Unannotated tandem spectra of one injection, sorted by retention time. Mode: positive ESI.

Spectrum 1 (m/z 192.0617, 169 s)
mz <- c(59.050, 68.984, 82.014, 86.994, 100.025, 105.004, 110.010, 118.035, 128.019, 129.022, 130.018, 146.030, 147.033, 148.029, 151.036, 166.981)
intensity <- c(9, 3, 5, 7, 14, 6, 12, 5, 100, 14, 12, 23, 3, 3, 4, 4)

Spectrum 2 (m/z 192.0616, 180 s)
mz <- c(59.050, 68.984, 82.014, 86.994, 100.025, 102.023, 105.005, 110.010, 111.011, 118.035, 128.019, 129.022, 130.018, 146.030, 147.033, 148.029, 151.036, 166.981, 169.043)
intensity <- c(11, 3, 6, 7, 15, 2, 7, 12, 2, 5, 100, 16, 12, 24, 4, 3, 5, 3, 2)

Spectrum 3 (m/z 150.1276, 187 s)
mz <- c(59.050, 68.983, 73.066, 82.015, 86.993, 87.045, 89.060, 92.117, 100.025, 101.027, 105.004, 110.010, 118.035, 123.015, 128.019, 129.022, 134.060, 146.030, 148.113, 150.128)
intensity <- c(4, 7, 8, 10, 17, 4, 72, 2, 47, 2, 24, 11, 18, 6, 100, 10, 9, 25, 2, 51)

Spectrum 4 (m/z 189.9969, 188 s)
mz <- c(59.050, 82.014, 86.994, 100.025, 105.004, 110.010, 118.035, 122.963, 124.960, 128.019, 146.030, 149.023, 151.036, 164.983, 166.981)
intensity <- c(2, 5, 6, 13, 6, 14, 4, 2, 4, 100, 23, 6, 4, 14, 20)

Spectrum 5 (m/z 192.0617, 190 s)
mz <- c(59.050, 68.984, 82.014, 86.994, 100.025, 101.027, 102.023, 105.005, 110.010, 118.035, 128.019, 129.022, 130.019, 146.030, 147.033, 148.029, 151.036, 166.982)
intensity <- c(8, 2, 5, 7, 15, 2, 2, 6, 10, 4, 100, 16, 12, 23, 4, 3, 5, 4)

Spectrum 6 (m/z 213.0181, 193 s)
mz <- c(84.960, 88.076, 88.953, 89.061, 95.087, 102.971, 106.964, 125.988, 129.981, 135.119, 143.999, 147.990, 172.979, 195.140)
intensity <- c(100, 32, 74, 4, 4, 21, 6, 14, 6, 4, 29, 24, 4, 4)

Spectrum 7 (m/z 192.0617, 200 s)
mz <- c(59.050, 68.984, 82.014, 86.994, 100.025, 101.027, 105.004, 110.010, 118.035, 128.019, 129.022, 130.019, 146.030, 147.031, 148.029, 151.036, 166.982)
intensity <- c(9, 2, 5, 7, 15, 3, 8, 13, 5, 100, 17, 13, 22, 3, 2, 6, 3)

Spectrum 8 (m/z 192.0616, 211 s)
mz <- c(59.050, 68.984, 82.014, 86.994, 100.025, 105.004, 110.009, 118.035, 128.019, 129.022, 130.017, 146.030, 147.031, 148.029, 151.036, 166.982)
intensity <- c(7, 3, 5, 6, 15, 7, 12, 5, 100, 16, 12, 24, 4, 3, 5, 3)

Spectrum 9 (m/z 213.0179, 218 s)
mz <- c(71.050, 84.961, 88.076, 88.953, 89.061, 93.071, 95.050, 99.046, 102.972, 106.965, 107.087, 125.979, 125.988, 129.980, 135.118, 143.997, 147.992, 151.112, 153.093)
intensity <- c(3, 100, 34, 85, 4, 3, 3, 4, 15, 17, 3, 4, 14, 7, 4, 37, 23, 3, 3)

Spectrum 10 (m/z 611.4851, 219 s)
mz <- c(50.009, 51.057, 100.113, 114.028, 135.821, 142.124, 182.156, 209.167, 210.151, 381.179, 611.483)
intensity <- c(6, 5, 72, 7, 8, 14, 11, 13, 23, 9, 100)

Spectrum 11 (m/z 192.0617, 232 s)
mz <- c(59.050, 68.984, 82.014, 86.994, 100.025, 105.004, 110.010, 118.037, 128.019, 129.022, 130.018, 146.030, 147.033, 148.029, 151.036, 166.984)
intensity <- c(7, 3, 5, 7, 15, 8, 12, 5, 100, 16, 11, 22, 3, 2, 6, 3)

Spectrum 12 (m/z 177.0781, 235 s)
mz <- c(125.004, 134.061, 149.025, 162.055, 163.039, 164.042, 177.078)
intensity <- c(3, 3, 5, 87, 100, 7, 49)

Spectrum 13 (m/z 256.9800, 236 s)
mz <- c(90.047, 91.055, 92.063, 105.034, 120.057, 122.073, 134.060, 150.068, 162.055, 163.039, 164.042, 168.965, 170.963, 177.078, 178.062, 179.066, 198.975, 200.973, 228.986, 230.984)
intensity <- c(3, 5, 4, 8, 3, 6, 3, 3, 100, 82, 5, 4, 2, 90, 83, 6, 14, 12, 11, 8)

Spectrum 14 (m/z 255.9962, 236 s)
mz <- c(91.056, 105.034, 122.073, 150.069, 162.055, 163.039, 163.061, 164.043, 177.078, 178.063, 178.084, 179.066, 198.975, 228.986, 255.997)
intensity <- c(2, 3, 3, 3, 69, 40, 3, 3, 100, 57, 6, 4, 15, 13, 6)

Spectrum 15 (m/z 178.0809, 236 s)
mz <- c(134.062, 162.055, 163.039, 164.043, 178.084)
intensity <- c(3, 78, 100, 11, 5)

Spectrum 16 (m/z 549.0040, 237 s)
mz <- c(92.116, 103.040, 150.069, 162.055, 163.039, 163.060, 177.078, 178.062, 178.084, 179.068, 198.977, 200.976, 226.980, 228.986, 230.984, 256.980, 258.978, 274.007, 275.014, 276.006)
intensity <- c(7, 3, 3, 55, 14, 3, 100, 92, 8, 10, 2, 4, 2, 17, 20, 13, 19, 40, 3, 47)

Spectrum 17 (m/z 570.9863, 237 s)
mz <- c(84.052, 92.115, 92.120, 279.174, 295.990, 296.998, 297.987, 298.993)
intensity <- c(3, 5, 3, 4, 86, 13, 100, 4)

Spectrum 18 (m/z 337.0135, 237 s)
mz <- c(295.957, 295.989, 296.991, 297.956, 297.987)
intensity <- c(5, 100, 13, 6, 93)

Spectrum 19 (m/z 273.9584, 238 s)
mz <- c(122.074, 150.070, 162.055, 163.039, 163.060, 177.078, 178.062, 179.068, 198.976, 200.976, 224.978, 226.980, 228.986, 230.984, 256.981, 258.979)
intensity <- c(2, 4, 56, 14, 3, 100, 87, 8, 7, 4, 6, 5, 19, 13, 13, 6)

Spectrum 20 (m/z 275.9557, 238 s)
mz <- c(160.035, 162.055, 163.039, 163.060, 177.078, 178.063, 178.084, 179.068, 198.978, 200.975, 224.981, 226.980, 228.988, 230.988, 256.984, 258.978, 274.010)
intensity <- c(2, 63, 21, 11, 100, 91, 15, 15, 3, 4, 3, 10, 8, 18, 4, 21, 4)

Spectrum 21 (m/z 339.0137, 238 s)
mz <- c(295.960, 295.989, 296.997, 297.939, 297.987, 298.994)
intensity <- c(4, 28, 11, 2, 100, 13)

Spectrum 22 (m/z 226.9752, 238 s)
mz <- c(80.906, 84.961, 90.977, 91.056, 92.063, 92.117, 102.971, 105.035, 120.058, 122.073, 143.998, 147.070, 150.068, 158.967, 162.009, 168.967, 183.959, 198.975, 200.993, 209.956, 211.953, 224.980)
intensity <- c(4, 28, 70, 14, 7, 12, 4, 19, 3, 22, 5, 5, 28, 4, 7, 20, 6, 100, 15, 7, 50, 8)

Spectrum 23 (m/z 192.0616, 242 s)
mz <- c(59.050, 68.984, 82.014, 86.994, 100.025, 101.027, 105.005, 110.010, 118.035, 128.019, 129.022, 130.018, 146.030, 147.030, 148.029, 151.036, 166.981)
intensity <- c(6, 3, 5, 7, 14, 2, 7, 13, 5, 100, 15, 11, 21, 3, 3, 5, 3)

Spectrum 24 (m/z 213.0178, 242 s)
mz <- c(69.071, 71.050, 84.960, 88.076, 88.953, 89.061, 92.116, 95.087, 102.972, 106.965, 109.066, 109.102, 124.975, 125.988, 129.981, 140.117, 143.997, 147.992, 195.124, 195.140)
intensity <- c(3, 3, 100, 33, 92, 5, 4, 4, 17, 18, 4, 4, 6, 17, 7, 3, 37, 21, 4, 5)

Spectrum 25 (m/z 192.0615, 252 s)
mz <- c(59.050, 68.984, 82.014, 86.994, 100.025, 101.027, 105.004, 110.009, 111.010, 118.035, 128.019, 129.021, 130.018, 146.030, 147.033, 148.029, 151.036, 166.981)
intensity <- c(8, 3, 6, 6, 17, 2, 9, 12, 2, 5, 100, 16, 12, 23, 3, 3, 5, 4)

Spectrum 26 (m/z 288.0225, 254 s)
mz <- c(76.926, 90.977, 110.070, 176.071, 177.076, 178.064, 191.094, 220.936, 222.008, 238.997, 240.995)
intensity <- c(3, 33, 3, 100, 4, 6, 91, 5, 4, 5, 13)

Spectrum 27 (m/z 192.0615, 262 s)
mz <- c(59.050, 68.983, 82.014, 86.994, 100.025, 101.027, 105.004, 110.009, 118.035, 128.019, 129.022, 130.018, 146.030, 147.031, 148.029, 151.035, 166.984)
intensity <- c(7, 3, 6, 7, 15, 2, 7, 10, 5, 100, 16, 11, 23, 4, 3, 7, 4)

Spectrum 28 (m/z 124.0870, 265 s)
mz <- c(56.966, 58.919, 58.950, 79.019, 79.056, 80.051, 81.071, 83.062, 84.961, 87.936, 88.025, 95.087, 96.046, 97.030, 102.972, 106.066, 121.103, 122.062, 122.097, 124.087)
intensity <- c(2, 1, 1, 11, 1, 2, 2, 3, 8, 1, 10, 2, 3, 2, 2, 4, 2, 2, 65, 100)

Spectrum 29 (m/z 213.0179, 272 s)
mz <- c(54.056, 84.960, 87.957, 88.077, 88.953, 93.071, 95.087, 97.066, 97.943, 102.972, 106.965, 125.988, 129.980, 131.083, 135.118, 143.997, 145.947, 147.990, 162.010, 176.088, 195.125, 195.141)
intensity <- c(3, 94, 4, 33, 100, 4, 5, 5, 3, 16, 19, 16, 10, 5, 5, 25, 3, 24, 4, 4, 5, 7)

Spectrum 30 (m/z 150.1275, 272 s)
mz <- c(59.050, 68.984, 73.066, 82.014, 86.993, 89.060, 100.025, 101.026, 105.004, 110.009, 118.035, 123.015, 128.019, 129.020, 134.062, 135.105, 146.030, 150.128)
intensity <- c(3, 7, 5, 13, 14, 56, 45, 2, 21, 9, 18, 6, 100, 9, 12, 2, 26, 62)

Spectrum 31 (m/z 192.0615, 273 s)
mz <- c(59.050, 68.984, 82.014, 86.993, 100.025, 101.026, 105.004, 110.009, 118.035, 128.019, 129.020, 130.017, 146.030, 147.031, 148.029, 151.036, 166.982)
intensity <- c(8, 2, 5, 5, 16, 2, 8, 10, 4, 100, 15, 12, 24, 4, 3, 7, 3)

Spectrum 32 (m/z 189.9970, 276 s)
mz <- c(59.050, 82.014, 86.993, 100.025, 105.005, 110.010, 118.036, 122.963, 124.960, 128.019, 146.030, 149.023, 151.036, 164.983, 166.981)
intensity <- c(2, 6, 6, 16, 5, 12, 3, 3, 3, 100, 24, 5, 8, 14, 19)

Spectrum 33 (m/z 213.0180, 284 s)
mz <- c(66.074, 69.071, 81.071, 83.087, 84.960, 87.957, 88.076, 88.953, 89.061, 102.972, 106.964, 120.982, 124.975, 125.988, 129.981, 137.099, 143.997, 147.992, 177.129, 195.141)
intensity <- c(3, 4, 4, 4, 96, 4, 38, 100, 3, 19, 10, 4, 6, 15, 7, 4, 30, 34, 6, 5)

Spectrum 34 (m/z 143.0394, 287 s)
mz <- c(59.061, 62.930, 70.014, 79.019, 84.960, 88.024, 103.957, 120.025, 121.966)
intensity <- c(4, 13, 3, 14, 2, 13, 8, 4, 100)

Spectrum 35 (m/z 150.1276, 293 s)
mz <- c(59.050, 68.984, 73.066, 82.014, 86.993, 87.045, 89.060, 92.118, 100.025, 101.027, 105.004, 110.009, 118.035, 123.015, 128.019, 129.021, 134.060, 146.030, 150.128)
intensity <- c(5, 6, 4, 13, 15, 3, 64, 2, 42, 2, 24, 9, 22, 5, 100, 8, 12, 25, 75)

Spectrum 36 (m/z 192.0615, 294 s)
mz <- c(59.050, 68.983, 82.015, 86.994, 100.025, 105.004, 110.009, 118.035, 128.019, 129.022, 130.018, 146.030, 147.033, 148.028, 151.036, 166.982)
intensity <- c(6, 2, 6, 6, 14, 7, 13, 4, 100, 16, 11, 23, 3, 2, 6, 3)

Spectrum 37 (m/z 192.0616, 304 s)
mz <- c(59.050, 68.984, 82.014, 86.994, 100.025, 101.027, 105.004, 110.010, 118.035, 128.019, 129.022, 130.019, 146.030, 147.033, 148.029, 151.036, 166.984)
intensity <- c(7, 3, 5, 6, 17, 2, 8, 13, 5, 100, 17, 12, 23, 4, 3, 7, 3)

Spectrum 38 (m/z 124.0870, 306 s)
mz <- c(56.966, 79.019, 83.061, 84.960, 88.024, 89.061, 96.046, 106.067, 107.061, 122.097, 124.087)
intensity <- c(2, 10, 2, 10, 15, 2, 1, 5, 1, 61, 100)

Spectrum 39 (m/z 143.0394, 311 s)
mz <- c(59.061, 62.930, 79.019, 88.024, 103.957, 120.024, 121.966)
intensity <- c(4, 13, 12, 13, 6, 3, 100)

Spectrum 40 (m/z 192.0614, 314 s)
mz <- c(59.050, 68.984, 82.014, 86.993, 100.025, 102.023, 105.004, 110.010, 118.035, 128.019, 129.022, 130.018, 146.030, 147.033, 148.029, 151.035, 166.981)
intensity <- c(7, 3, 6, 7, 15, 2, 8, 12, 6, 100, 16, 11, 24, 4, 3, 7, 4)

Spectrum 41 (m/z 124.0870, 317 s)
mz <- c(56.966, 79.019, 81.071, 83.062, 84.961, 88.025, 96.046, 106.067, 122.097, 124.087)
intensity <- c(3, 10, 2, 2, 6, 11, 2, 2, 67, 100)

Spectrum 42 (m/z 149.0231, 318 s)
mz <- c(59.050, 64.928, 68.984, 73.066, 82.015, 86.994, 87.045, 89.060, 100.026, 105.004, 105.954, 110.010, 118.037, 123.965, 124.969, 128.019, 146.032, 146.982, 149.025)
intensity <- c(2, 21, 4, 4, 6, 7, 2, 21, 19, 11, 7, 6, 7, 100, 7, 47, 10, 5, 12)

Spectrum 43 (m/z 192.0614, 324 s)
mz <- c(59.050, 68.984, 82.014, 86.994, 100.025, 105.004, 110.009, 118.035, 128.019, 129.022, 130.018, 146.030, 147.033, 148.029, 151.036, 166.984)
intensity <- c(7, 3, 5, 8, 16, 8, 12, 7, 100, 16, 12, 25, 4, 2, 7, 3)

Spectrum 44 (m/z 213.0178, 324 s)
mz <- c(55.055, 67.886, 84.960, 88.076, 88.953, 95.087, 99.046, 102.972, 106.965, 118.080, 125.987, 129.981, 135.118, 143.997, 147.974, 147.992, 166.002, 166.126, 171.151)
intensity <- c(3, 3, 89, 31, 100, 4, 3, 15, 15, 4, 24, 8, 4, 24, 3, 22, 5, 4, 5)

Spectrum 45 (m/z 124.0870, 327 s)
mz <- c(56.966, 70.014, 79.015, 79.019, 81.071, 83.062, 84.961, 88.024, 96.046, 106.067, 122.097, 124.087)
intensity <- c(6, 2, 2, 10, 2, 3, 7, 14, 3, 6, 64, 100)

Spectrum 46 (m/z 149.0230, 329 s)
mz <- c(59.050, 64.928, 73.066, 82.015, 86.994, 89.060, 100.025, 105.004, 105.955, 110.010, 118.037, 123.965, 124.970, 128.021, 146.030, 146.980, 149.023)
intensity <- c(2, 22, 5, 2, 7, 17, 17, 9, 5, 3, 6, 100, 4, 40, 10, 7, 12)

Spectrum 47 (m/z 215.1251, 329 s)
mz <- c(84.960, 88.077, 92.951, 111.045, 129.056, 135.120, 155.073, 161.171, 173.084, 181.125, 215.126)
intensity <- c(27, 9, 14, 14, 5, 4, 19, 4, 20, 7, 100)

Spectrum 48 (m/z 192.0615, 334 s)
mz <- c(59.050, 68.984, 82.014, 86.994, 100.025, 105.004, 110.009, 118.035, 128.019, 129.022, 130.018, 146.030, 147.031, 148.029, 151.035, 166.982)
intensity <- c(6, 3, 6, 7, 15, 9, 12, 5, 100, 15, 13, 24, 5, 3, 8, 3)

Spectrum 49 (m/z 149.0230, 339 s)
mz <- c(64.928, 68.983, 73.066, 82.015, 86.993, 87.045, 89.060, 100.025, 105.004, 105.955, 110.010, 118.037, 123.965, 124.969, 128.019, 134.062, 146.030, 146.981, 149.023)
intensity <- c(23, 3, 3, 5, 7, 3, 17, 14, 8, 5, 5, 6, 100, 5, 41, 3, 11, 6, 11)

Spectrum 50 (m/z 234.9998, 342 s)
mz <- c(84.053, 91.061, 101.061, 105.035, 152.949, 155.071, 170.958, 173.083, 194.099, 217.110)
intensity <- c(6, 7, 26, 8, 41, 8, 100, 12, 30, 29)

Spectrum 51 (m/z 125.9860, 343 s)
mz <- c(58.066, 59.019, 81.071, 83.062, 84.960, 85.030, 124.040, 124.078, 124.089)
intensity <- c(4, 2, 14, 4, 22, 3, 4, 16, 100)

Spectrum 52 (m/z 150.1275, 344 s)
mz <- c(59.050, 68.984, 73.066, 82.015, 86.994, 87.005, 89.060, 100.025, 101.027, 105.005, 110.010, 118.035, 123.015, 128.019, 129.022, 134.062, 146.032, 150.128)
intensity <- c(2, 6, 3, 11, 17, 4, 66, 34, 4, 23, 12, 15, 5, 100, 10, 11, 24, 71)

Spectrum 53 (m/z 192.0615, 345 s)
mz <- c(59.050, 68.984, 82.015, 86.994, 100.025, 101.027, 105.004, 110.010, 118.035, 128.019, 129.022, 130.018, 146.030, 147.033, 148.027, 151.035, 166.982)
intensity <- c(6, 3, 5, 6, 15, 2, 8, 11, 5, 100, 15, 11, 24, 3, 3, 7, 3)

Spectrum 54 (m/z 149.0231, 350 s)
mz <- c(59.050, 64.928, 73.066, 82.015, 86.994, 89.061, 100.025, 105.004, 105.956, 110.010, 118.037, 123.965, 124.969, 128.019, 134.061, 146.030, 146.982, 149.023)
intensity <- c(3, 18, 3, 6, 4, 17, 18, 9, 6, 4, 6, 100, 5, 44, 3, 9, 5, 9)

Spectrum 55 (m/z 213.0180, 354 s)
mz <- c(70.034, 81.050, 81.071, 84.960, 88.076, 88.953, 98.896, 102.972, 106.964, 125.987, 129.980, 143.999, 147.990, 177.129, 195.124, 195.141)
intensity <- c(3, 3, 3, 83, 23, 100, 3, 14, 26, 8, 12, 22, 29, 4, 6, 4)

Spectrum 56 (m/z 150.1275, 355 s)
mz <- c(59.051, 68.984, 73.066, 82.015, 86.994, 89.061, 100.026, 104.997, 105.005, 110.009, 118.037, 123.016, 124.969, 128.021, 129.022, 134.062, 146.032, 150.130)
intensity <- c(2, 4, 2, 10, 16, 61, 40, 3, 21, 9, 18, 2, 3, 100, 14, 11, 24, 89)

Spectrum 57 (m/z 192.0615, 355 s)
mz <- c(59.050, 68.984, 82.015, 86.994, 100.025, 102.023, 105.004, 110.010, 118.035, 128.019, 129.022, 130.018, 146.030, 147.033, 148.027, 151.036, 166.982)
intensity <- c(6, 3, 5, 7, 15, 2, 7, 12, 6, 100, 16, 11, 23, 4, 3, 7, 2)

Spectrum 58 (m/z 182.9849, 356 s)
mz <- c(56.943, 56.966, 72.938, 84.960, 90.949, 98.985, 99.046, 102.971, 107.086, 113.964, 120.982, 123.082, 125.979, 125.988, 127.017, 131.974, 137.098, 141.960, 143.997, 155.048, 159.969, 162.009)
intensity <- c(3, 3, 10, 100, 5, 32, 2, 19, 2, 60, 6, 4, 2, 11, 9, 27, 3, 10, 21, 3, 16, 2)

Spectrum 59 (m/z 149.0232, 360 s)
mz <- c(59.050, 64.928, 73.066, 82.015, 86.994, 89.060, 100.025, 105.004, 105.954, 110.010, 118.035, 123.965, 124.969, 128.019, 146.030, 146.980, 149.023)
intensity <- c(3, 22, 3, 3, 5, 14, 14, 8, 6, 4, 5, 100, 5, 32, 9, 6, 9)

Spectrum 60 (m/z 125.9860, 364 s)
mz <- c(57.960, 58.066, 59.062, 66.912, 81.071, 83.062, 84.957, 84.961, 106.066, 109.067, 124.078, 124.087)
intensity <- c(2, 5, 3, 3, 12, 5, 3, 15, 5, 3, 17, 100)

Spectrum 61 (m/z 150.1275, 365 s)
mz <- c(68.983, 73.066, 82.015, 86.994, 89.060, 100.025, 105.004, 107.072, 110.010, 118.035, 123.015, 124.969, 128.019, 129.022, 134.060, 146.030, 148.113, 150.128)
intensity <- c(4, 2, 8, 17, 66, 41, 25, 5, 10, 15, 4, 2, 100, 9, 12, 20, 4, 92)

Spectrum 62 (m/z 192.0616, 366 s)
mz <- c(59.050, 68.984, 82.014, 86.994, 100.025, 101.026, 102.022, 105.005, 110.010, 111.011, 118.035, 128.019, 129.022, 130.018, 146.030, 147.033, 148.029, 151.036, 166.981)
intensity <- c(6, 2, 5, 7, 15, 2, 2, 7, 12, 2, 5, 100, 15, 12, 23, 4, 2, 7, 3)

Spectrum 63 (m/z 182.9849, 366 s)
mz <- c(56.943, 72.938, 84.960, 90.949, 95.087, 97.969, 98.985, 102.971, 113.964, 120.982, 121.102, 123.082, 125.986, 127.017, 131.974, 137.097, 141.961, 143.997, 155.048, 159.971)
intensity <- c(2, 7, 100, 5, 3, 3, 25, 19, 60, 3, 3, 4, 16, 10, 24, 3, 10, 25, 2, 15)

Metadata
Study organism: Law enforcement seizures, Powder
Study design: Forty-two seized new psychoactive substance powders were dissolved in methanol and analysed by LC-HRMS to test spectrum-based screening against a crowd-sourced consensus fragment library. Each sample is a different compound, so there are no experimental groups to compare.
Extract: methanol
Material: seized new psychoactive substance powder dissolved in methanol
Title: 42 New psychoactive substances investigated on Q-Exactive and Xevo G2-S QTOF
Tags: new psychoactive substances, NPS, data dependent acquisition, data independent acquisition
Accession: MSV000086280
